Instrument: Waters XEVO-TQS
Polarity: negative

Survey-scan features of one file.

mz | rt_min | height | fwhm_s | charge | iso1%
201.342 | 1.58 | 3.1e6 | 34 | - | -
160.688 | 1.58 | 2.7e6 | 69 | - | -
170.740 | 1.58 | 2.7e6 | 37 | - | -
155.182 | 1.58 | 2.5e6 | 26 | - | -
61.963 | 1.63 | 6.6e6 | 221 | - | -
451.262 | 1.63 | 3.3e6 | 92 | - | -
479.491 | 1.63 | 3.1e6 | 82 | - | -
114.784 | 1.63 | 2.6e6 | 29 | - | -
202.174 | 1.67 | 4.4e6 | 61 | - | -
310.877 | 1.67 | 3.6e6 | 16 | - | -
146.795 | 1.67 | 2.5e6 | 26 | - | -
141.353 | 1.67 | 2.4e6 | 121 | - | -
180.023 | 1.71 | 3.9e6 | 79 | - | -
179.639 | 1.71 | 2.9e6 | 26 | - | -
179.575 | 1.76 | 3.6e6 | 24 | - | -
287.831 | 1.76 | 3.0e6 | 74 | - | -
284.182 | 1.76 | 2.7e6 | 82 | - | -
170.676 | 1.76 | 2.5e6 | 29 | - | -
62.027 | 1.80 | 8.2e6 | 82 | - | -
62.283 | 1.80 | 4.0e6 | 84 | - | -
498.439 | 1.80 | 3.5e6 | 42 | - | -
451.518 | 1.80 | 3.1e6 | 29 | - | -
146.603 | 1.80 | 2.8e6 | 21 | - | -
256.334 | 1.80 | 2.4e6 | 87 | - | -
287.447 | 1.80 | 2.4e6 | 69 | - | -
61.771 | 1.85 | 7.2e6 | 242 | - | -
284.310 | 1.89 | 3.0e6 | 69 | - | -
168.627 | 1.89 | 2.4e6 | 40 | - | -
146.923 | 1.93 | 2.9e6 | 53 | - | -
399.027 | 1.93 | 2.4e6 | 18 | - | -
61.835 | 1.98 | 6.3e6 | 87 | - | -
147.051 | 2.11 | 2.4e6 | 129 | - | -
478.979 | 2.15 | 3.0e6 | 24 | - | -
201.982 | 2.15 | 2.7e6 | 18 | - | -
449.597 | 2.15 | 2.5e6 | 69 | - | -
451.454 | 2.20 | 3.3e6 | 87 | - | -
479.235 | 2.20 | 2.8e6 | 42 | - | -
284.374 | 2.20 | 2.6e6 | 121 | - | -
146.987 | 2.24 | 3.1e6 | 92 | - | -
479.171 | 2.33 | 2.7e6 | 55 | - | -
479.299 | 2.37 | 3.1e6 | 47 | - | -
284.118 | 2.37 | 2.4e6 | 58 | - | -
170.996 | 2.42 | 2.7e6 | 53 | - | -
477.635 | 2.46 | 2.5e6 | 55 | - | -
179.831 | 2.50 | 2.9e6 | 58 | - | -
172.276 | 2.59 | 4.4e6 | 18 | - | -
114.784 | 2.68 | 2.8e6 | 63 | - | -
498.951 | 2.81 | 2.4e6 | 79 | - | -
201.278 | 2.86 | 3.1e6 | 53 | - | -
179.703 | 2.86 | 2.5e6 | 24 | - | -
255.758 | 2.90 | 2.4e6 | 26 | - | -
399.091 | 2.99 | 2.8e6 | 50 | - | -
499.015 | 3.16 | 2.7e6 | 29 | - | -
146.731 | 3.29 | 2.8e6 | 21 | - | -
256.078 | 3.29 | 2.5e6 | 24 | - | -
146.795 | 3.38 | 2.4e6 | 116 | - | -
146.923 | 3.47 | 3.9e6 | 16 | - | -
477.635 | 3.51 | 3.1e6 | 11 | - | -
115.168 | 3.51 | 2.9e6 | 37 | - | -
58.442 | 3.51 | 2.4e6 | 37 | - | -
201.278 | 3.65 | 2.9e6 | 21 | - | -
150.445 | 3.73 | 2.5e6 | 8 | - | -
284.054 | 3.78 | 2.4e6 | 37 | - | -
125.924 | 3.91 | 2.6e6 | 18 | - | -
169.011 | 3.91 | 2.4e6 | 18 | - | -
147.115 | 3.95 | 3.0e6 | 13 | - | -
114.592 | 4.22 | 2.4e6 | 26 | - | -
200.573 | 4.30 | 2.7e6 | 103 | - | -
172.468 | 4.30 | 2.4e6 | 50 | - | -
399.347 | 4.57 | 3.0e6 | 18 | - | -
171.444 | 4.57 | 2.8e6 | 16 | - | -
171.828 | 4.61 | 3.9e6 | 53 | - | -
172.020 | 4.61 | 3.6e6 | 47 | - | -
171.764 | 4.66 | 3.9e6 | 26 | - | -
123.555 | 4.79 | 2.8e6 | 21 | - | -
216.514 | 4.83 | 8.6e6 | 105 | - | -
140.521 | 4.83 | 3.4e6 | 55 | - | -
171.572 | 4.83 | 3.3e6 | 34 | - | -
254.606 | 4.83 | 3.1e6 | 32 | - | -
146.667 | 4.83 | 2.8e6 | 40 | - | -
171.956 | 4.88 | 3.8e6 | 18 | - | -
171.700 | 4.88 | 2.7e6 | 55 | - | -
216.707 | 4.92 | 1.2e7 | 148 | - | -
217.411 | 5.01 | 3.4e6 | 32 | - | -
216.899 | 5.05 | 1.4e7 | 150 | - | -
116.833 | 5.05 | 3.1e6 | 29 | - | -
478.531 | 5.05 | 2.5e6 | 32 | - | -
216.835 | 5.09 | 1.5e7 | 132 | - | -
217.155 | 5.09 | 1.3e7 | 145 | - | -
217.347 | 5.14 | 5.2e6 | 124 | - | -
172.148 | 5.14 | 2.8e6 | 21 | - | -
120.866 | 5.18 | 7.7e6 | 71 | - | -
216.642 | 5.27 | 1.1e7 | 161 | - | -
165.362 | 5.27 | 6.1e6 | 97 | - | -
166.258 | 5.27 | 2.4e6 | 13 | - | -
216.771 | 5.31 | 1.4e7 | 129 | - | -
450.622 | 5.31 | 3.7e6 | 47 | - | -
451.454 | 5.40 | 2.5e6 | 16 | - | -
164.593 | 5.45 | 1.1e7 | 74 | - | -
121.314 | 5.45 | 5.1e6 | 55 | - | -
